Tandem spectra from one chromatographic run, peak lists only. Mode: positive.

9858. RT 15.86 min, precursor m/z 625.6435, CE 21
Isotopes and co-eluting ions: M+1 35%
#M/Z	Int.
88.1119	100
120.0070	15
153.0039	14
174.9696	15
245.9478	13
375.4082	15
513.2558	43
625.6364	57

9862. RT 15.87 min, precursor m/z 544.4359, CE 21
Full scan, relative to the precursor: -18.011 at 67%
#M/Z	Int.
61.9037	16
102.1278	21
203.0856	100
227.0832	35

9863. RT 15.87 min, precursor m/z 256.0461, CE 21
#M/Z	Int.
88.0756	9
125.1071	7
194.0093	65
256.0461	100

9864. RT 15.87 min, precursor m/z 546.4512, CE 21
#M/Z	Int.
66.9558	43
133.8620	37
156.1383	100
272.7158	37
290.1363	36
524.9279	43

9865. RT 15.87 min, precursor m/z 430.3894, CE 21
#M/Z	Int.
60.0808	13
64.9775	13
73.0280	4
158.9641	100
268.2417	4
309.7360	4
360.0296	6
412.8380	5
423.1562	5
425.9406	4
430.3883	13

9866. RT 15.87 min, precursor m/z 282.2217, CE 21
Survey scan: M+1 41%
#M/Z	Int.
56.3167	4
65.6582	4
66.4198	4
71.5580	4
71.5699	4
76.0390	3
96.6656	4
150.4130	4
206.6429	4
282.2217	100

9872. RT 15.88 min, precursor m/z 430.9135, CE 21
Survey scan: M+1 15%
#M/Z	Int.
60.0809	14
64.9774	14
72.0346	3
98.9841	3
100.1367	3
158.9640	100
281.0446	3
311.2933	6
367.7698	3
412.2903	4
430.9136	11

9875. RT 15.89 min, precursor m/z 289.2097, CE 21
#M/Z	Int.
88.1121	100
118.9695	13
139.9066	11
141.0864	11
253.8125	11

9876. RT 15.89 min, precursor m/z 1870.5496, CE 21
#M/Z	Int.
178.5344	77
197.9456	77
200.3248	91
208.7701	92
323.7006	77
338.2872	81
361.0280	97
799.2018	100
964.1149	86
975.2474	84

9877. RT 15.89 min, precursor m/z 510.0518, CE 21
#M/Z	Int.
54.9216	78
63.9911	71
87.0187	81
91.1280	71
102.1277	100
113.0179	80
175.1837	83
203.8848	82
343.0466	83
498.2937	97

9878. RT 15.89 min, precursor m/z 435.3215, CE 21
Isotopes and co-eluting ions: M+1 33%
#M/Z	Int.
63.9079	80
98.9191	76
131.8412	82
341.3432	91
384.8103	100

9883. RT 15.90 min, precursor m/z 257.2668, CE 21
#M/Z	Int.
174.0132	1
195.0128	3
196.0058	1
257.2668	100

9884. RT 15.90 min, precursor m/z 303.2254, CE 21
#M/Z	Int.
62.0643	6
88.1121	9
102.1277	100

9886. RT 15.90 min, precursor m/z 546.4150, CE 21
#M/Z	Int.
153.0322	26
156.1383	100
229.0799	32
271.7715	36

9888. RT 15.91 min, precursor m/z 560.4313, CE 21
#M/Z	Int.
72.9971	53
100.0655	50
107.9669	51
158.9641	100
170.1546	73
480.8283	52
518.4476	62

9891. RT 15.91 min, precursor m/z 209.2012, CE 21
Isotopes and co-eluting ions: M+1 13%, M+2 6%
#M/Z	Int.
149.0233	4
167.0340	1
209.2011	100

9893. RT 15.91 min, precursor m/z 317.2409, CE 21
#M/Z	Int.
102.1277	100
128.0698	8
257.3195	8

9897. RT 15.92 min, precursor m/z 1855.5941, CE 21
#M/Z	Int.
177.4251	100
198.3841	85
297.2180	80
688.4813	80
805.7508	78
1103.6696	84
1704.7725	94

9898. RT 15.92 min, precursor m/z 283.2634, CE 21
#M/Z	Int.
56.9206	5
74.0371	7
109.9712	7
283.2634	100

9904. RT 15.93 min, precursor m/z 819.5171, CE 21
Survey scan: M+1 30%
#M/Z	Int.
100.9321	51
156.1746	100
232.2770	47
402.0808	58

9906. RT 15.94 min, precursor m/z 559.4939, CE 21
#M/Z	Int.
239.0787	49
465.9463	44
475.3994	59
517.4480	100
547.6647	45
549.0350	48

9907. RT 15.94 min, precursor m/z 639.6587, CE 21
#M/Z	Int.
67.9838	13
82.9271	11
102.1277	100
103.1309	23
192.7779	13
307.1489	13
326.0810	12
355.0917	11
394.8050	11
441.2468	14
441.2852	13
543.9414	14
621.8046	13
639.6600	22

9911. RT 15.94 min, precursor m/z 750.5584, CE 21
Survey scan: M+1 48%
#M/Z	Int.
88.1121	100
750.5583	56

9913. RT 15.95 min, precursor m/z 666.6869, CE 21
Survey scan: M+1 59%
#M/Z	Int.
76.8736	5
78.9593	5
102.1277	100
107.9711	5
188.9859	6
376.9843	6
447.3845	5
473.1339	6
565.5642	15
592.6984	6
666.6877	26

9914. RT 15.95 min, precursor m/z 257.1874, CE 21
#M/Z	Int.
101.9715	1
103.9297	1
120.9207	1
195.0117	3
196.0055	2
257.1875	100

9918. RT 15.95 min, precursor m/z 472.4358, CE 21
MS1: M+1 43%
#M/Z	Int.
50.9356	35
55.8308	32
57.2117	36
63.2696	38
65.7820	36
92.6305	31
102.1279	100
124.4494	33
171.3951	40
192.6119	38
268.3933	33
296.4902	37
334.3472	35

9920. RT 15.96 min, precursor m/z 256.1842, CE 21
#M/Z	Int.
125.1071	1
174.1062	1
194.0094	4
256.1841	100

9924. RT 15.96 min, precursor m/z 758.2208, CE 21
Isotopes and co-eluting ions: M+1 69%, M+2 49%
#M/Z	Int.
149.0450	10
221.0842	8
225.0425	7
239.0953	6
245.1999	4
281.0514	25
299.0618	36
341.0184	7
355.0698	15
359.0285	13
415.0360	13
429.0884	12
503.1077	14
758.2209	100

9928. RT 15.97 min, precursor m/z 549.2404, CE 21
#M/Z	Int.
62.2379	94
70.8266	89
74.6433	100
85.8631	82
98.7792	97
146.4215	83
167.2843	92
294.0525	95
314.1314	93

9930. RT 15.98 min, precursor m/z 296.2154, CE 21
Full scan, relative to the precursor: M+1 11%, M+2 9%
#M/Z	Int.
125.1073	23
207.1856	47
296.2155	100

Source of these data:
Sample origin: Homo sapiens; human cytomegalovirus
Acquired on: Thermo Orbitrap Exploris 240
Sample: strain: primary human foreskin fibroblasts (HFF); material: cultured primary fibroblast cells; treatment: HCMV infection with vehicle (water); method: positive mode, reversed phase C18; time: 72 hours post infection; chromatography: Reversed phase; Phenomenex Kinetex C18 (100 x 2.1mm,2.6um)
Study: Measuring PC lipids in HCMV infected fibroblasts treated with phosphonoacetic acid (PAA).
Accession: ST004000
